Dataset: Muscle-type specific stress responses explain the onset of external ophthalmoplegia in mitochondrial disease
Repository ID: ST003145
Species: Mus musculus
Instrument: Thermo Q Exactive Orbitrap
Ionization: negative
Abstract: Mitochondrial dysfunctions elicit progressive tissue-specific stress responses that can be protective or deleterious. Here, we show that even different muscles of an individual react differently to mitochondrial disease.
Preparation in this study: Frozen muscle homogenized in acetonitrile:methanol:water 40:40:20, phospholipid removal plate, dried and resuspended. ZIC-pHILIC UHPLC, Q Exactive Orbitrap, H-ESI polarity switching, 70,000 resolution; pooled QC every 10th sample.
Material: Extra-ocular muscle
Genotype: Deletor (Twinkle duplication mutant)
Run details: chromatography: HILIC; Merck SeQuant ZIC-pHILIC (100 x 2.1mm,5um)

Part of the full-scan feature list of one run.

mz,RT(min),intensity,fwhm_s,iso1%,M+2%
60.981,18.53,5.5e6,7,-,-
60.998,18.53,2.0e6,8,-,-
61.006,18.55,3.3e6,7,-,-
102.056,18.59,2.6e5,10,-,-
90.972,18.63,1.1e6,203,-,-
74.025,18.63,2.1e5,11,-,-
101.025,18.67,2.5e5,16,-,-
213.078,18.69,2.9e5,11,-,-
60.021,18.75,2.6e5,89,-,-
85.030,18.79,2.6e5,24,-,-
74.025,18.81,2.5e5,7,-,-
227.202,18.85,3.1e5,19,-,-
102.056,18.87,2.2e5,16,-,-
60.998,18.93,1.8e6,11,-,-
116.072,18.93,2.7e5,22,-,-
91.649,18.95,2.4e5,27,-,-
61.006,18.97,3.0e6,5,-,-
116.960,18.97,2.0e5,12,-,-
117.020,19.05,1.9e5,7,-,-
213.078,19.11,2.9e5,21,-,-
87.045,19.15,2.0e5,17,-,-
60.998,19.17,2.6e6,7,-,-
60.997,19.17,1.7e6,13,-,-
60.988,19.21,1.8e6,8,-,-
59.985,19.21,2.7e5,20,-,-
284.267,19.27,3.4e5,24,-,-
103.015,19.37,2.1e5,11,-,-
115.040,19.39,3.0e5,36,-,-
61.006,19.45,4.4e6,10,-,-
61.006,19.45,2.2e6,7,-,-
60.998,19.45,1.8e6,6,-,-
116.072,19.47,3.2e5,57,-,-
120.972,19.47,2.8e5,21,-,-
59.997,19.47,2.8e5,97,-,-
100.986,19.49,3.4e5,35,-,-
60.021,19.51,2.5e5,82,-,-
213.078,19.63,2.4e5,20,-,-
117.020,19.69,1.9e5,8,-,-
103.015,19.71,2.8e5,7,-,-
191.020,19.73,6.1e5,12,-,-
284.267,19.73,2.8e5,17,-,-
87.045,19.81,2.9e5,36,-,-
179.056,19.81,2.7e5,7,-,-
117.020,19.87,2.0e5,10,-,-
134.961,19.89,3.7e5,63,-,-
152.927,19.91,2.5e5,21,-,-
74.025,19.93,3.3e5,58,-,-
91.649,19.97,1.6e5,11,-,-
60.998,19.99,1.8e6,10,-,-
227.202,20.01,2.2e5,16,-,-
75.009,20.03,3.3e5,52,-,-
116.960,20.03,2.0e5,14,-,-
213.078,20.06,3.1e5,48,-,-
102.056,20.06,2.9e5,83,-,-
100.986,20.18,2.8e5,19,-,-
284.267,20.18,2.7e5,23,-,-
98.967,20.18,2.2e5,14,-,-
227.201,20.20,2.3e5,8,-,-
94.993,20.22,8.8e5,46,-,-
60.021,20.32,2.5e5,6,-,-
101.025,20.34,2.4e5,8,-,-
85.030,20.36,3.3e5,88,-,-
101.025,20.50,2.2e5,12,-,-
227.202,20.50,1.6e5,6,-,-
60.988,20.52,1.8e6,12,-,-
74.025,20.52,2.6e5,11,-,-
75.009,20.56,3.1e5,61,-,-
87.045,20.56,2.4e5,18,-,-
117.020,20.58,2.4e5,7,-,-
94.993,20.60,8.2e5,20,-,-
116.072,20.60,3.2e5,13,-,-
60.998,20.68,1.3e6,5,-,-
134.961,20.74,3.5e5,61,-,-
120.972,20.74,2.9e5,57,-,-
237.124,20.76,3.6e5,27,-,-
227.202,20.78,2.0e5,13,-,-
59.985,20.82,4.2e5,19,-,-
74.025,20.82,2.5e5,33,-,-
61.006,20.86,3.0e6,6,-,-
60.942,20.86,5.9e5,10,-,-
59.025,20.94,1.8e5,11,-,-
116.960,20.96,2.6e5,49,-,-
179.056,20.96,1.7e5,14,-,-
60.997,21.00,2.1e6,11,-,-
61.998,21.00,1.2e6,8,-,-
102.056,21.10,2.8e5,10,-,-
59.985,21.12,2.6e5,8,-,-
60.981,21.16,5.1e6,6,-,-
60.988,21.16,2.0e6,8,-,-
61.005,21.20,5.1e6,4,-,-
87.045,21.22,2.3e5,23,-,-
116.072,21.30,3.8e5,12,-,-
60.955,21.30,2.6e5,12,-,-
227.202,21.32,2.6e5,30,-,-
94.994,21.34,3.7e5,8,-,-
60.988,21.42,2.3e6,8,-,-
213.078,21.42,2.6e5,29,-,-
100.986,21.44,2.5e5,24,-,-
205.160,21.46,3.5e5,18,-,-
92.022,21.46,2.1e5,8,-,-
